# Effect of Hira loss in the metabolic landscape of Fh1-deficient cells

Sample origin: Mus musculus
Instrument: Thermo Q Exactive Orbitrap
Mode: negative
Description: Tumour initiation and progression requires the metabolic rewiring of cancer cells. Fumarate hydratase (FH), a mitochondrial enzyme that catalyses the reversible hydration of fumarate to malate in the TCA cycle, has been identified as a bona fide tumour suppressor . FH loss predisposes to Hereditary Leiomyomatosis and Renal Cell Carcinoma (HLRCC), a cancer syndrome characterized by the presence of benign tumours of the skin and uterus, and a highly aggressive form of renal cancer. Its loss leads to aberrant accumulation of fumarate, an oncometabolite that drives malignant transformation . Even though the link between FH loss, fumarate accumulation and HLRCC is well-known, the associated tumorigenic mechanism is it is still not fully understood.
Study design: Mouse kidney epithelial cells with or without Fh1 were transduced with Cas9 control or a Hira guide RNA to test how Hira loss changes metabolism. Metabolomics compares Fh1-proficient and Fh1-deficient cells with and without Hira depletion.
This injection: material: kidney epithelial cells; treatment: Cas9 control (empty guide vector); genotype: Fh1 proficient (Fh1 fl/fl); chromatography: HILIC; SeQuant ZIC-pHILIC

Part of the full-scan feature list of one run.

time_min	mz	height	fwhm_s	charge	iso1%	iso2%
4.77	256.095	1.3e5	20	-	-	-
4.79	203.093	8.6e4	9	-	-	-
4.87	115.004	4.5e5	15	-	-	-
4.87	145.124	1.2e5	158	-	-	-
4.87	455.026	1.1e5	16	-	-	-
4.87	204.080	9.4e4	15	-	-	-
4.89	407.174	2.4e5	12	1	23	-
4.89	625.260	2.3e5	19	1	30	-
4.89	116.051	1.9e5	14	-	-	-
4.89	392.127	1.3e5	21	-	-	-
4.89	249.150	1.3e5	164	-	-	-
4.91	225.065	3.4e5	18	-	-	-
4.91	429.155	3.1e5	12	1	27	-
4.91	225.056	1.9e5	32	-	-	-
4.91	640.244	1.9e5	14	1	31	-
4.93	99.056	1.5e5	164	-	-	-
4.93	215.068	1.4e5	21	-	-	-
4.93	226.084	1.4e5	23	-	-	-
4.93	336.899	1.0e5	33	-	-	-
4.93	306.077	9.4e4	50	-	-	-
4.93	285.094	8.8e4	15	-	-	-
4.95	152.072	1.1e5	106	-	-	-
5.02	137.036	1.8e5	46	-	-	-
5.04	113.036	4.0e5	21	-	-	-
5.04	167.054	9.0e4	14	-	-	-
5.06	155.047	1.3e5	26	-	-	-
5.06	219.187	8.8e4	21	-	-	-
5.08	239.060	2.8e5	41	-	-	-
5.08	330.991	1.7e5	21	-	-	-
5.10	157.026	1.1e6	20	1	5	-
5.14	323.031	8.6e4	19	-	-	-
5.16	354.000	2.2e5	22	-	-	-
5.16	309.060	1.0e5	11	-	-	-
5.18	180.034	5.1e5	19	-	-	-
5.18	116.929	2.2e5	112	-	-	-
5.20	214.022	1.6e5	19	-	-	-
5.20	291.041	9.7e4	18	-	-	-
5.22	93.009	9.6e4	140	-	-	-
5.30	259.130	9.4e5	32	1	10	-
5.32	320.048	9.6e4	20	-	-	-
5.34	129.092	1.0e6	61	-	-	-
5.34	146.083	3.9e5	20	-	-	-
5.34	145.062	1.2e5	23	-	-	-
5.34	125.900	1.1e5	35	-	-	-
5.39	243.063	1.1e6	15	1	13	-
5.39	215.024	4.3e5	18	-	-	-
5.39	105.936	2.0e5	90	-	-	-
5.41	152.996	4.5e5	29	-	-	-
5.41	106.041	1.1e5	13	-	-	-
5.41	166.062	9.5e4	57	-	-	-
5.43	300.009	1.0e5	25	-	-	-
5.45	283.078	2.3e5	29	-	-	-
5.45	116.067	1.8e5	9	-	-	-
5.47	239.112	2.1e5	142	-	-	-
5.47	355.099	1.7e5	89	-	-	-
5.47	419.012	1.2e5	55	-	-	-
5.47	332.860	1.0e5	82	-	-	-
5.47	272.884	9.2e4	90	-	-	-
5.49	173.057	1.3e5	30	-	-	-
5.49	314.141	8.6e4	48	-	-	-
5.51	313.932	1.9e5	29	-	-	-
5.51	116.080	1.8e5	16	-	-	-
5.51	125.900	1.4e5	22	-	-	-
5.51	326.962	1.0e5	29	-	-	-
5.51	132.868	9.2e4	22	-	-	-
5.53	116.068	2.4e5	7	-	-	-
5.53	282.099	2.1e5	238	-	-	-
5.53	117.069	1.4e5	20	-	-	-
5.53	219.165	8.5e4	14	-	-	-
5.57	154.948	4.4e5	37	-	-	-
5.57	232.925	3.8e5	31	-	-	-
5.57	342.135	2.5e5	26	1	35	-
5.59	290.038	3.7e5	21	-	-	-
5.59	175.073	3.1e5	44	-	-	-
5.59	173.958	2.4e5	33	-	-	-
5.59	143.046	1.8e5	15	-	-	-
5.59	144.030	1.8e5	41	-	-	-
5.59	194.119	1.6e5	41	-	-	-
5.59	327.160	1.1e5	22	-	-	-
5.59	210.932	9.4e4	24	-	-	-
5.59	167.054	9.0e4	34	-	-	-
5.59	349.038	8.8e4	27	-	-	-
5.59	252.136	8.5e4	28	-	-	-
5.61	343.064	5.4e5	51	1	12	-
5.61	229.072	2.8e5	148	-	-	-
5.61	233.078	2.4e5	20	-	-	-
5.61	208.935	2.2e5	22	-	-	-
5.63	235.954	4.6e5	33	-	-	-
5.63	296.074	3.4e5	15	-	-	-
5.63	206.047	2.6e5	96	-	-	-
5.63	116.075	2.3e5	22	-	-	-
5.63	170.083	1.7e5	140	-	-	-
5.63	174.955	1.7e5	34	-	-	-
5.63	144.067	1.6e5	26	-	-	-
5.63	311.169	1.5e5	120	-	-	-
5.63	382.208	1.4e5	24	-	-	-
5.63	275.093	1.4e5	27	-	-	-
5.63	270.099	1.2e5	62	-	-	-
5.63	313.005	1.0e5	14	-	-	-
5.65	87.045	1.1e6	100	1	5	-
